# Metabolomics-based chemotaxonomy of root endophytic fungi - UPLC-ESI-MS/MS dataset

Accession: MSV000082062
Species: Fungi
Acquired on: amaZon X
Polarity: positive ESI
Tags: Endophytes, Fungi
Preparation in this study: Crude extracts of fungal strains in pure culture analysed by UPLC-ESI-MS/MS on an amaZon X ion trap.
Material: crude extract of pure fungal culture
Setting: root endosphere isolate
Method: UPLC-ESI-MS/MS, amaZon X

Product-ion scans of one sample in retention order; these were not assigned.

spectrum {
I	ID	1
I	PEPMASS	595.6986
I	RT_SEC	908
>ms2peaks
x=579.341 y=67
x=577.357 y=32
x=577.042 y=53
x=576.392 y=31
x=431.053 y=47
x=314.148 y=136
x=313.191 y=999
x=271.162 y=195
x=255.099 y=335
x=213.068 y=48
}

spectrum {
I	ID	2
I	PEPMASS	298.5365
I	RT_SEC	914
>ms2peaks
x=282.958 y=121
x=281.122 y=237
x=279.046 y=999
x=278.178 y=411
x=270.235 y=45
x=256.240 y=439
x=254.272 y=329
x=253.079 y=43
x=251.084 y=270
x=241.240 y=437
x=237.173 y=54
x=209.178 y=188
x=198.990 y=216
x=193.084 y=64
x=191.053 y=431
x=185.182 y=353
x=184.803 y=457
x=179.022 y=165
x=175.115 y=384
x=140.960 y=124
x=130.013 y=267
x=123.021 y=223
x=103.085 y=289
x=100.103 y=605
}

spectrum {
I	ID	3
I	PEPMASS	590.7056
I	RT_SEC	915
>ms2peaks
x=575.028 y=54
x=574.265 y=166
x=573.300 y=934
x=572.555 y=31
x=572.369 y=92
x=571.433 y=61
x=324.308 y=325
x=323.313 y=999
x=291.170 y=45
x=284.331 y=31
x=283.285 y=51
x=255.250 y=75
}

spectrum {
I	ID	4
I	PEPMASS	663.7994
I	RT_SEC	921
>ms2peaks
x=608.294 y=304
x=607.785 y=36
x=607.298 y=999
x=553.266 y=42
x=552.244 y=362
x=551.295 y=821
x=497.288 y=68
x=496.253 y=145
x=495.273 y=284
}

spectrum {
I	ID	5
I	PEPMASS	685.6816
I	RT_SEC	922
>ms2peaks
x=675.243 y=471
x=669.478 y=766
x=668.305 y=173
x=668.020 y=204
x=667.408 y=944
x=666.554 y=683
x=665.314 y=440
x=651.428 y=175
x=624.522 y=999
x=599.366 y=374
x=576.772 y=262
x=565.339 y=216
x=559.397 y=169
x=549.341 y=519
x=533.178 y=179
x=515.409 y=425
x=515.176 y=236
x=505.241 y=218
x=494.241 y=263
x=431.463 y=330
x=431.092 y=170
x=429.138 y=519
x=424.272 y=260
x=403.822 y=261
x=384.099 y=194
x=382.275 y=162
x=378.304 y=315
x=371.117 y=168
x=356.021 y=270
x=348.991 y=179
x=309.125 y=316
x=297.366 y=139
x=280.960 y=170
x=238.868 y=300
x=221.116 y=167
x=196.109 y=239
}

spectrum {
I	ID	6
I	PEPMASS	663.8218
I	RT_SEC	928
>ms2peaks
x=609.295 y=49
x=608.325 y=358
x=607.705 y=34
x=607.294 y=999
x=553.305 y=71
x=552.272 y=376
x=551.291 y=869
x=497.316 y=64
x=496.292 y=146
x=495.289 y=237
}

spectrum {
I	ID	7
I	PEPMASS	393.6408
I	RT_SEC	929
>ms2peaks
x=375.330 y=68
x=335.244 y=86
x=309.175 y=64
x=297.173 y=70
x=291.145 y=60
x=283.215 y=58
x=270.205 y=62
x=269.157 y=378
x=268.144 y=999
x=267.122 y=189
x=265.159 y=45
x=251.080 y=54
x=249.061 y=46
x=225.137 y=33
x=211.107 y=93
x=199.080 y=71
x=197.085 y=47
x=171.093 y=41
x=155.175 y=37
}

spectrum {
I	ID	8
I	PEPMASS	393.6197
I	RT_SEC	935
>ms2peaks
x=377.297 y=171
x=375.255 y=65
x=336.231 y=48
x=335.223 y=201
x=309.197 y=85
x=283.236 y=47
x=270.133 y=52
x=269.187 y=367
x=268.165 y=999
x=267.153 y=199
x=251.214 y=94
x=249.097 y=38
x=241.185 y=36
x=211.081 y=71
x=199.095 y=121
x=195.122 y=38
x=173.134 y=37
}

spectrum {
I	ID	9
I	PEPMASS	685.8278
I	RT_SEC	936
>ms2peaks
x=674.429 y=157
x=669.345 y=398
x=669.099 y=223
x=668.424 y=809
x=667.339 y=241
x=662.459 y=149
x=643.397 y=170
x=633.308 y=169
x=626.241 y=270
x=618.398 y=171
x=616.468 y=468
x=615.532 y=452
x=601.584 y=175
x=587.407 y=142
x=583.804 y=207
x=548.246 y=303
x=544.679 y=210
x=513.243 y=205
x=495.341 y=257
x=447.274 y=198
x=431.200 y=447
x=429.936 y=257
x=429.019 y=999
x=428.324 y=235
x=415.364 y=176
x=411.334 y=181
x=399.091 y=162
x=384.189 y=164
x=357.011 y=145
x=355.074 y=180
x=348.369 y=245
x=324.902 y=135
x=309.346 y=217
x=307.356 y=262
x=287.301 y=156
x=269.022 y=143
}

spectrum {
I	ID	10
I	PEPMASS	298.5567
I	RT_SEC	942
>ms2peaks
x=282.209 y=121
x=281.224 y=999
x=267.053 y=224
x=255.178 y=100
x=253.074 y=353
x=251.990 y=167
x=240.303 y=119
x=235.207 y=79
x=220.053 y=187
x=199.084 y=162
x=129.146 y=69
x=124.145 y=76
x=121.124 y=337
}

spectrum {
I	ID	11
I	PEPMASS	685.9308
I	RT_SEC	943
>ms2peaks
x=683.473 y=109
x=672.353 y=101
x=669.419 y=230
x=668.372 y=634
x=665.893 y=189
x=650.479 y=101
x=649.303 y=124
x=638.389 y=86
x=618.522 y=87
x=617.527 y=332
x=616.459 y=345
x=615.571 y=104
x=615.391 y=96
x=584.053 y=147
x=561.335 y=172
x=548.585 y=112
x=517.273 y=125
x=515.266 y=180
x=514.710 y=98
x=430.976 y=313
x=430.107 y=434
x=429.352 y=179
x=429.041 y=999
x=428.414 y=111
x=421.296 y=127
x=410.268 y=128
x=405.288 y=96
x=383.203 y=87
x=371.846 y=85
x=371.204 y=97
x=357.029 y=146
x=354.994 y=168
x=343.277 y=100
x=309.261 y=217
x=273.014 y=94
x=233.233 y=157
}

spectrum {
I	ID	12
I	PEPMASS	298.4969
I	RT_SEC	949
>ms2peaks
x=281.084 y=656
x=279.261 y=999
x=278.146 y=58
x=274.766 y=44
x=270.147 y=526
x=269.178 y=355
x=262.115 y=360
x=253.044 y=102
x=243.147 y=414
x=241.272 y=353
x=240.084 y=252
x=238.925 y=44
x=212.085 y=294
x=191.241 y=300
x=183.053 y=356
x=175.099 y=314
x=156.178 y=211
x=133.170 y=148
}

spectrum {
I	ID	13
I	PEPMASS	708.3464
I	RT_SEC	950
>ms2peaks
x=690.326 y=101
x=690.043 y=46
x=689.352 y=248
x=688.962 y=103
x=664.374 y=262
x=663.415 y=999
x=645.353 y=50
x=608.434 y=33
x=608.275 y=155
x=607.335 y=275
x=552.312 y=39
x=551.285 y=34
x=381.367 y=76
x=365.387 y=47
x=363.371 y=40
x=324.278 y=75
x=323.324 y=432
x=291.121 y=30
x=233.109 y=40
}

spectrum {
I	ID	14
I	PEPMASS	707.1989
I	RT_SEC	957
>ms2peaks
x=703.447 y=40
x=702.440 y=103
x=701.576 y=85
x=696.061 y=85
x=691.426 y=68
x=690.336 y=62
x=690.021 y=68
x=689.477 y=109
x=689.296 y=364
x=688.299 y=116
x=687.644 y=36
x=672.433 y=51
x=663.668 y=39
x=663.390 y=999
x=661.468 y=36
x=645.417 y=74
x=645.168 y=37
x=639.362 y=39
x=627.396 y=43
x=607.787 y=36
x=607.321 y=999
x=606.876 y=44
x=587.301 y=55
x=561.262 y=37
x=551.313 y=292
x=497.167 y=55
x=495.280 y=78
x=381.366 y=59
x=377.408 y=36
x=365.357 y=62
x=363.267 y=66
x=349.183 y=55
x=324.352 y=219
x=323.300 y=667
x=290.959 y=70
x=233.080 y=78
}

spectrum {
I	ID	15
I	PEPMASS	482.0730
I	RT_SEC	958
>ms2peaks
x=466.270 y=173
x=465.310 y=999
x=464.281 y=60
x=463.376 y=167
x=453.358 y=42
x=435.329 y=35
x=356.228 y=131
x=355.229 y=532
x=325.191 y=64
x=284.150 y=78
x=283.147 y=679
x=177.125 y=45
}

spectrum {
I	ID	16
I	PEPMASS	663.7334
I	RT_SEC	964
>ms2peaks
x=609.344 y=31
x=608.297 y=229
x=607.320 y=999
x=553.301 y=35
x=552.306 y=364
x=551.292 y=851
x=496.269 y=158
x=495.265 y=252
x=283.243 y=49
}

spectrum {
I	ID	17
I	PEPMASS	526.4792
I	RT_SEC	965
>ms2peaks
x=510.303 y=217
x=510.055 y=39
x=509.350 y=999
x=508.422 y=94
x=508.004 y=79
x=328.243 y=129
x=327.185 y=940
x=314.927 y=38
x=297.353 y=78
x=283.129 y=55
x=270.207 y=32
x=221.033 y=48
x=177.110 y=42
}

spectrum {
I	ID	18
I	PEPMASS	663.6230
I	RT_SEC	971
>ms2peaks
x=608.324 y=238
x=607.331 y=999
x=606.895 y=34
x=553.268 y=36
x=552.305 y=309
x=551.292 y=863
x=543.406 y=54
x=496.239 y=146
x=495.251 y=250
x=489.280 y=43
x=283.212 y=34
x=233.162 y=32
}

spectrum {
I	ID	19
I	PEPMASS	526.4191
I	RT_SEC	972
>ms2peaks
x=516.186 y=31
x=511.344 y=42
x=510.363 y=229
x=509.346 y=999
x=508.363 y=56
x=507.356 y=76
x=328.160 y=130
x=327.193 y=772
x=283.217 y=89
x=270.320 y=31
x=256.265 y=40
x=221.105 y=35
}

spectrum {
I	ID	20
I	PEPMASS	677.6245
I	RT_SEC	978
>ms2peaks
x=666.032 y=588
x=665.546 y=660
x=665.198 y=705
x=661.466 y=357
x=661.107 y=617
x=660.585 y=999
x=660.316 y=407
x=658.317 y=808
x=657.366 y=412
x=656.724 y=341
x=640.397 y=529
x=632.425 y=457
x=625.241 y=512
x=614.312 y=372
x=603.421 y=356
x=565.380 y=452
x=558.710 y=481
x=535.365 y=356
x=495.403 y=342
x=467.277 y=494
x=446.244 y=390
x=411.315 y=370
x=379.932 y=553
x=336.223 y=655
x=328.149 y=438
x=319.333 y=601
x=309.337 y=413
x=291.082 y=613
x=283.183 y=590
x=282.225 y=342
x=243.022 y=411
x=232.856 y=586
}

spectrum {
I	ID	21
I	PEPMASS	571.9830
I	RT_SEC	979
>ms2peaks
x=556.388 y=48
x=555.306 y=248
x=555.035 y=145
x=554.325 y=341
x=553.359 y=838
x=552.433 y=35
x=552.274 y=49
x=508.420 y=41
x=425.323 y=41
x=415.133 y=37
x=383.165 y=57
x=372.239 y=224
x=371.190 y=921
x=363.360 y=45
x=324.283 y=140
x=323.303 y=999
x=315.237 y=46
x=309.302 y=240
x=283.268 y=109
x=282.267 y=59
x=281.273 y=205
x=271.128 y=37
x=268.196 y=63
x=267.265 y=35
x=221.117 y=40
x=177.191 y=84
}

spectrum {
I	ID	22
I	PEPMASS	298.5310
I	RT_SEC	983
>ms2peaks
x=296.178 y=228
x=280.928 y=70
x=280.174 y=47
x=279.278 y=352
x=278.897 y=833
x=268.241 y=701
x=264.022 y=588
x=263.285 y=51
x=263.053 y=258
x=261.990 y=199
x=255.147 y=310
x=253.140 y=363
x=252.240 y=145
x=239.053 y=148
x=233.205 y=50
x=225.271 y=158
x=222.022 y=180
x=220.928 y=526
x=201.083 y=77
x=194.960 y=138
x=186.959 y=530
x=186.204 y=44
x=185.053 y=564
x=168.989 y=325
x=160.865 y=100
x=133.038 y=999
x=113.116 y=593
x=100.092 y=379
}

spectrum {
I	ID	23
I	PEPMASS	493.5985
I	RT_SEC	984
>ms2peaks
x=477.288 y=43
x=476.257 y=31
x=383.231 y=35
x=382.275 y=201
x=381.228 y=999
x=269.078 y=151
}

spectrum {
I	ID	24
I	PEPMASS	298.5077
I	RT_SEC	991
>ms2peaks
x=281.207 y=133
x=281.062 y=281
x=279.179 y=367
x=279.004 y=425
x=271.111 y=82
x=262.962 y=537
x=254.299 y=83
x=253.053 y=352
x=250.895 y=708
x=241.250 y=806
x=240.178 y=237
x=237.055 y=232
x=233.271 y=258
x=228.897 y=406
x=226.209 y=347
x=223.115 y=134
x=219.175 y=51
x=213.210 y=287
x=212.147 y=503
x=211.053 y=286
x=206.770 y=114
x=203.147 y=999
x=199.009 y=185
x=195.114 y=89
x=191.054 y=344
x=187.051 y=124
x=158.019 y=65
x=152.898 y=647
x=149.114 y=119
x=135.146 y=186
x=113.152 y=260
}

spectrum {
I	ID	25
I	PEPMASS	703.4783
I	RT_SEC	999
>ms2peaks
x=701.410 y=999
x=692.874 y=121
x=692.470 y=96
x=687.351 y=105
x=686.531 y=175
x=685.427 y=464
x=684.443 y=180
x=683.915 y=78
x=683.457 y=164
x=675.639 y=86
x=667.368 y=124
x=666.486 y=84
x=657.570 y=79
x=621.443 y=82
x=602.309 y=78
x=588.392 y=75
x=577.225 y=71
x=570.290 y=78
x=569.386 y=214
x=563.614 y=71
x=531.549 y=78
x=504.251 y=168
x=503.228 y=605
x=469.323 y=101
x=457.300 y=78
x=447.258 y=103
x=445.023 y=69
x=436.181 y=72
x=423.332 y=69
x=419.186 y=129
x=359.198 y=96
x=311.315 y=75
x=309.181 y=83
x=283.339 y=69
x=233.217 y=88
x=221.154 y=72
}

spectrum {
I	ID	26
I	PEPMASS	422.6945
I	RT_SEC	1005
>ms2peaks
x=407.310 y=106
x=406.315 y=61
x=405.294 y=209
x=352.322 y=32
x=351.279 y=65
x=350.269 y=124
x=338.257 y=46
x=337.248 y=342
x=336.262 y=999
x=323.203 y=32
x=322.192 y=53
x=296.233 y=65
x=239.133 y=95
x=148.136 y=156
x=134.126 y=194
x=120.094 y=34
}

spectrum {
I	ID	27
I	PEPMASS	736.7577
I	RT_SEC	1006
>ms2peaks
x=722.558 y=46
x=719.615 y=41
x=718.494 y=92
x=706.272 y=35
x=609.834 y=48
x=575.510 y=106
x=575.175 y=47
x=574.468 y=339
x=559.560 y=101
x=558.521 y=246
x=557.460 y=165
x=556.505 y=869
x=544.604 y=35
x=540.464 y=73
x=539.507 y=455
x=538.974 y=39
x=538.465 y=999
x=526.450 y=67
x=511.537 y=88
x=510.510 y=31
x=489.241 y=30
x=480.342 y=81
x=474.436 y=40
x=456.430 y=133
x=394.289 y=64
x=376.347 y=83
x=294.290 y=82
x=280.228 y=218
x=277.300 y=47
x=276.195 y=144
x=263.186 y=41
x=259.206 y=147
}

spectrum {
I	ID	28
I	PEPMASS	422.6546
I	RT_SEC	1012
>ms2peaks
x=407.275 y=44
x=406.290 y=35
x=405.324 y=207
x=378.257 y=53
x=364.329 y=40
x=351.264 y=58
x=350.248 y=70
x=337.264 y=280
x=336.267 y=999
x=322.272 y=95
x=239.173 y=38
x=148.159 y=102
x=134.121 y=70
}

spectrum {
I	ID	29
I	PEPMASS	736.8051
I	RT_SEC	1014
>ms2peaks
x=724.179 y=61
x=719.507 y=84
x=718.542 y=101
x=717.448 y=49
x=690.455 y=53
x=616.451 y=85
x=615.406 y=92
x=583.820 y=62
x=575.513 y=53
x=574.445 y=237
x=572.375 y=45
x=559.491 y=64
x=558.498 y=165
x=557.511 y=215
x=556.501 y=450
x=539.455 y=305
x=538.524 y=999
x=521.326 y=45
x=510.698 y=55
x=498.354 y=80
x=481.361 y=135
x=480.412 y=289
x=475.279 y=61
x=474.432 y=273
x=465.275 y=50
x=458.699 y=82
x=457.373 y=192
x=456.415 y=644
x=394.422 y=64
x=347.364 y=57
x=343.383 y=48
x=280.298 y=133
x=276.281 y=216
x=259.240 y=64
x=236.146 y=149
x=233.070 y=57
}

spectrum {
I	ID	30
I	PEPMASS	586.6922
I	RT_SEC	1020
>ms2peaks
x=532.405 y=31
x=531.335 y=293
x=530.333 y=999
x=476.326 y=66
x=475.304 y=272
x=474.317 y=760
}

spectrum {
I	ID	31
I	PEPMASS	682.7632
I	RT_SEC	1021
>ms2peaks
x=670.379 y=474
x=670.165 y=375
x=669.887 y=246
x=669.573 y=252
x=666.663 y=999
x=665.355 y=187
x=664.210 y=345
x=663.496 y=212
x=587.397 y=177
x=548.618 y=240
x=540.350 y=321
x=499.235 y=218
x=487.276 y=224
x=476.678 y=181
x=473.710 y=298
x=464.714 y=279
x=447.245 y=261
x=440.190 y=236
x=435.023 y=222
x=389.200 y=231
x=387.200 y=394
x=357.119 y=231
x=309.282 y=178
x=291.220 y=214
x=262.195 y=238
x=233.154 y=615
x=232.894 y=270
}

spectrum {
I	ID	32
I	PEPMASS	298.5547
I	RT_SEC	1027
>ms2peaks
x=281.106 y=424
x=279.178 y=416
x=268.333 y=731
x=263.110 y=41
x=262.021 y=69
x=254.272 y=317
x=253.035 y=999
x=252.803 y=277
x=243.178 y=151
x=240.053 y=129
x=239.142 y=44
x=235.147 y=803
x=215.236 y=63
x=209.177 y=95
x=183.178 y=225
x=176.928 y=345
x=174.115 y=75
x=173.053 y=817
x=169.990 y=122
x=169.209 y=100
x=164.991 y=328
x=161.114 y=105
x=157.084 y=654
x=147.147 y=69
x=133.084 y=176
x=100.020 y=47
}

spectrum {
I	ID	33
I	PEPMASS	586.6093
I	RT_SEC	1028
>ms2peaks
x=570.328 y=51
x=569.383 y=127
x=568.944 y=61
x=568.305 y=74
x=558.429 y=65
x=552.381 y=34
x=532.356 y=52
x=531.322 y=277
x=530.380 y=999
x=529.984 y=40
x=476.263 y=77
x=475.339 y=373
x=474.307 y=756
x=439.307 y=35
x=387.073 y=30
x=373.110 y=30
x=372.175 y=99
x=371.209 y=92
x=283.263 y=107
x=281.340 y=44
x=281.150 y=168
x=255.226 y=31
}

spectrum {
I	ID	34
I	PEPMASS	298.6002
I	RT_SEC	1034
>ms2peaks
x=281.344 y=38
x=281.083 y=277
x=280.116 y=692
x=270.708 y=200
x=270.147 y=573
x=263.056 y=882
x=255.210 y=319
x=254.772 y=999
x=253.106 y=673
x=245.240 y=173
x=241.238 y=151
x=235.241 y=667
x=220.209 y=138
x=209.017 y=123
x=199.053 y=395
x=186.989 y=234
x=181.022 y=196
x=176.105 y=33
x=167.085 y=353
x=160.990 y=148
x=160.022 y=706
x=151.082 y=124
x=149.130 y=328
}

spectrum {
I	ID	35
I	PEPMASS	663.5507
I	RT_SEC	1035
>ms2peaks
x=608.288 y=269
x=607.306 y=999
x=552.324 y=387
x=551.271 y=853
x=543.394 y=118
x=496.270 y=184
x=495.252 y=358
x=283.338 y=30
x=269.199 y=32
}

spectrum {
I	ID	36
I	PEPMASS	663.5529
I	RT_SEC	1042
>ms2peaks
x=608.306 y=266
x=607.320 y=985
x=552.261 y=286
x=551.284 y=999
x=543.368 y=34
x=496.257 y=186
x=495.261 y=237
}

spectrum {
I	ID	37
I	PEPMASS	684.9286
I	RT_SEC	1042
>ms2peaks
x=667.591 y=55
x=666.651 y=102
x=431.049 y=121
x=429.998 y=268
x=429.036 y=999
x=374.821 y=37
x=360.985 y=44
x=359.886 y=36
x=358.918 y=52
x=356.058 y=54
x=355.044 y=229
x=285.000 y=30
x=268.971 y=49
}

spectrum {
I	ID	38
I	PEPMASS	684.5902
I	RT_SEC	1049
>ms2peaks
x=667.609 y=49
x=666.694 y=128
x=431.027 y=123
x=430.048 y=247
x=429.062 y=999
x=374.957 y=52
x=359.972 y=41
x=358.945 y=53
x=357.075 y=34
x=356.066 y=85
x=355.042 y=204
x=324.985 y=37
x=284.985 y=30
x=270.969 y=31
x=269.005 y=66
}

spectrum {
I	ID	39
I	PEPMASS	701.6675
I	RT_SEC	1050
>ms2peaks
x=689.682 y=192
x=685.772 y=196
x=683.424 y=317
x=682.324 y=285
x=679.533 y=295
x=621.403 y=219
x=561.402 y=203
x=540.373 y=263
x=523.174 y=194
x=503.301 y=235
x=483.212 y=193
x=481.352 y=214
x=464.334 y=253
x=459.297 y=222
x=453.201 y=361
x=452.400 y=186
x=445.073 y=544
x=418.147 y=224
x=407.182 y=322
x=387.217 y=204
x=371.036 y=947
x=367.116 y=208
x=355.059 y=999
x=349.097 y=230
x=309.236 y=235
x=291.080 y=680
x=284.979 y=228
x=233.079 y=527
x=223.026 y=201
}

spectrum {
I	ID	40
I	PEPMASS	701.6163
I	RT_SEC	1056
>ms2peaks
x=685.372 y=427
x=684.369 y=247
x=683.432 y=352
x=682.429 y=674
x=674.258 y=318
x=672.368 y=270
x=664.406 y=428
x=657.259 y=375
x=656.446 y=451
x=654.442 y=316
x=632.953 y=313
x=618.159 y=237
x=607.306 y=535
x=598.293 y=242
x=589.617 y=263
x=569.775 y=253
x=563.308 y=308
x=556.338 y=249
x=540.258 y=256
x=511.263 y=283
x=503.262 y=591
x=502.962 y=236
x=498.323 y=411
x=458.263 y=251
x=447.278 y=347
x=445.158 y=377
x=426.242 y=322
x=425.143 y=464
x=371.071 y=318
x=367.323 y=242
x=319.781 y=266
x=234.204 y=330
x=233.138 y=999
}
